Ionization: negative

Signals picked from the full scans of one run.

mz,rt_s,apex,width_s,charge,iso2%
94.981,38,1.6e6,8,-,-
94.981,41,1.5e6,6,-,-
885.558,86,2.7e6,11,1,20
788.553,86,9.8e5,12,1,12
654.306,88,1.2e6,9,1,5
766.548,90,1.0e6,51,1,16
722.518,90,6.4e5,38,1,13
846.596,92,1.1e6,42,-,-
868.579,92,8.3e5,33,1,-
870.594,92,7.9e5,36,1,22
842.564,92,7.7e5,33,1,-
818.562,92,7.2e5,38,1,-
283.265,93,1.9e6,17,1,2
255.234,93,3.0e6,21,1,2
820.577,93,1.8e6,50,1,-
792.546,95,8.8e5,35,1,-
374.246,96,1.6e6,18,1,3
157.124,104,8.3e5,12,-,-
157.124,120,8.7e5,26,1,-
192.049,123,1.4e6,30,1,5
333.092,123,1.4e6,32,1,4
143.108,125,6.8e5,35,-,-
242.177,126,7.6e5,21,1,1
129.092,130,7.9e5,18,1,-
421.081,137,1.6e6,15,1,4
405.086,137,1.2e6,14,1,4
115.077,139,9.8e5,18,1,-
84.009,155,7.0e5,8,-,-
483.117,163,1.1e7,58,1,5
482.121,163,2.6e6,58,-,-
467.086,163,8.1e5,23,-,-
144.031,163,2.7e6,12,1,-
84.009,163,1.3e6,18,1,-
204.052,163,9.2e5,30,1,-
259.031,165,2.7e6,26,2,-
451.091,169,4.1e6,32,1,3
450.095,169,9.9e5,32,-,-
422.100,172,9.8e5,21,-,-
391.070,172,6.5e5,33,-,-
423.096,173,3.9e6,20,1,4
144.031,177,1.9e6,11,-,-
205.036,177,1.8e6,29,1,2
161.046,178,7.7e5,24,1,-
259.046,181,1.3e6,16,-,-
135.030,187,1.5e6,6,-,-
161.010,192,2.1e6,17,1,-
117.019,194,2.7e6,30,1,-
135.030,194,1.9e6,33,-,-
89.025,198,3.2e6,39,-,-
103.004,200,1.0e6,11,-,-
145.015,201,8.3e6,36,-,-
203.020,201,3.4e6,21,1,-
115.004,201,1.3e6,39,-,-
379.070,202,1.2e6,22,-,-
407.065,202,8.9e5,14,1,3
103.004,206,1.1e6,6,1,-
111.009,209,1.3e6,83,-,-
75.009,227,2.2e6,5,-,-
103.004,230,4.2e6,6,-,-
75.009,239,1.6e7,9,-,-
451.091,241,4.0e6,42,-,-
469.102,242,1.5e7,42,1,4
178.051,242,2.2e6,31,-,-
749.145,242,1.1e6,21,1,7
450.095,242,1.1e6,40,-,-
468.105,243,3.3e6,43,-,-
364.078,243,1.4e6,38,-,-
452.095,243,7.1e5,40,1,-
75.009,245,2.0e7,9,-,-
363.075,247,9.5e6,42,-,-
362.079,247,2.3e6,42,-,-
103.004,248,1.2e7,27,1,-
277.021,248,1.4e6,25,1,3
259.031,248,6.7e5,31,2,-
75.009,249,2.2e7,12,1,1
149.046,249,3.1e6,7,-,-
89.025,251,1.2e7,7,-,-
407.065,252,1.7e6,31,1,-
377.054,252,7.8e5,42,1,-
118.023,252,6.6e5,10,-,-
71.014,258,3.4e6,13,-,-
75.009,260,9.3e6,6,-,-
161.010,260,2.7e6,13,-,-
379.017,264,2.2e6,23,1,-
287.041,264,6.7e5,34,-,-
117.019,265,2.4e7,34,1,-
89.025,265,2.1e7,13,-,-
443.069,265,8.7e6,33,1,5
189.005,265,7.1e6,28,1,2
149.046,265,6.3e6,36,-,-
71.014,265,4.3e6,27,-,-
161.010,265,3.2e6,7,-,-
135.030,265,1.8e6,33,-,-
73.030,265,1.2e6,40,1,-
221.031,267,1.8e7,38,-,-
451.055,267,1.2e7,32,1,4
411.043,267,2.1e6,28,1,-
437.076,267,8.0e5,79,-,-
174.099,271,2.8e6,22,-,-
99.009,271,1.9e6,28,-,-
164.072,271,1.6e6,22,1,-
90.028,271,6.7e5,36,-,-
450.059,273,3.0e6,31,-,-
222.034,273,1.4e6,31,-,-
115.004,273,7.8e5,39,-,-
509.079,273,6.5e5,37,-,-
395.048,273,6.3e5,55,-,-
421.044,276,4.1e6,29,1,-
420.048,276,9.7e5,30,-,-
393.049,276,8.3e5,37,1,-
409.081,280,7.9e6,58,-,-
465.051,280,7.5e5,49,-,-
258.062,288,2.7e6,30,-,-
410.084,289,1.2e6,57,1,-
129.020,295,8.3e6,99,-,-
408.084,295,2.0e6,60,-,-
367.053,295,8.5e5,41,1,4
130.088,298,2.2e6,6,-,-
111.009,298,1.5e6,46,-,-
163.025,298,1.3e6,16,-,-
94.981,301,2.3e6,304,-,-
130.088,312,5.7e6,16,1,-
137.105,312,2.9e6,52,-,-
129.020,315,1.1e7,19,-,-
163.025,315,4.1e6,13,-,-
111.009,315,1.8e6,21,-,-
135.030,324,1.7e6,54,-,-
75.009,324,1.6e6,8,-,-
89.025,325,3.0e6,6,-,-
75.009,328,1.6e6,19,1,-
89.025,333,3.0e6,6,-,-
173.010,333,2.5e6,11,-,-
163.025,334,8.1e6,20,-,-
130.088,334,4.5e6,11,-,-
135.030,334,2.1e6,11,-,-
147.030,334,1.7e6,21,-,-
85.030,334,1.4e6,48,-,-
130.088,340,5.4e6,13,-,-
111.009,342,3.4e6,22,-,-
112.988,343,2.2e6,6,-,-
83.014,343,7.5e5,27,-,-
85.030,348,3.0e6,4,-,-
135.030,348,2.6e6,10,-,-
103.004,348,6.6e5,12,-,-
87.009,349,1.3e6,12,-,-
414.062,350,1.4e6,21,-,-
392.037,350,7.0e5,34,1,-
99.009,351,6.6e6,13,-,-
89.025,351,4.2e6,19,-,-
83.014,352,1.2e6,9,-,-
173.010,354,1.6e7,13,1,-
142.999,354,7.4e6,12,-,-
149.046,354,2.3e6,13,1,-
409.044,354,1.7e6,30,-,-
189.005,354,1.0e6,28,-,-
395.048,354,8.3e5,20,1,3
391.034,355,5.5e6,34,-,-
191.020,355,3.5e7,40,1,1
413.058,355,9.6e6,21,-,-
221.031,355,6.8e6,22,1,2
102.020,355,2.7e6,15,-,-
390.037,355,1.3e6,33,-,-
101.025,355,1.1e6,54,1,-
348.030,355,8.9e5,28,-,-
144.007,355,8.5e5,136,-,-
365.037,356,2.3e6,22,1,3
364.053,356,1.6e6,25,-,-
349.059,356,9.4e5,21,1,-
129.020,357,3.4e7,39,1,1
89.025,357,4.1e6,16,-,-
85.030,357,3.6e6,16,1,-
177.041,357,2.0e6,61,-,-
83.014,357,1.4e6,4,1,-
233.031,358,1.0e7,40,1,2
99.009,358,7.8e6,9,1,-
111.009,358,6.6e6,31,1,-
190.036,358,6.5e6,30,1,-
112.988,358,5.0e6,15,1,-
71.014,358,1.3e6,18,-,-
115.004,358,7.3e5,36,-,-
347.027,359,6.2e6,28,-,-
147.030,361,8.7e6,34,1,-
87.009,361,1.8e6,34,-,-
383.048,363,6.6e6,27,1,-
355.053,363,6.5e6,83,1,3
112.988,363,5.0e6,13,-,-
135.030,363,3.4e6,15,-,-
363.039,363,3.2e6,71,-,-
209.031,363,2.4e6,33,1,-
401.058,363,2.3e6,26,1,-
165.041,363,1.6e6,31,1,-
226.997,363,1.3e6,27,1,34
362.042,363,7.3e5,76,-,-
135.030,383,3.3e6,15,-,-
99.009,383,3.1e6,8,-,-
381.049,383,6.6e5,68,1,-
163.025,385,1.7e7,90,1,-
112.988,385,1.5e6,8,-,-
335.044,392,2.4e6,42,1,-
99.009,394,2.6e6,56,-,-
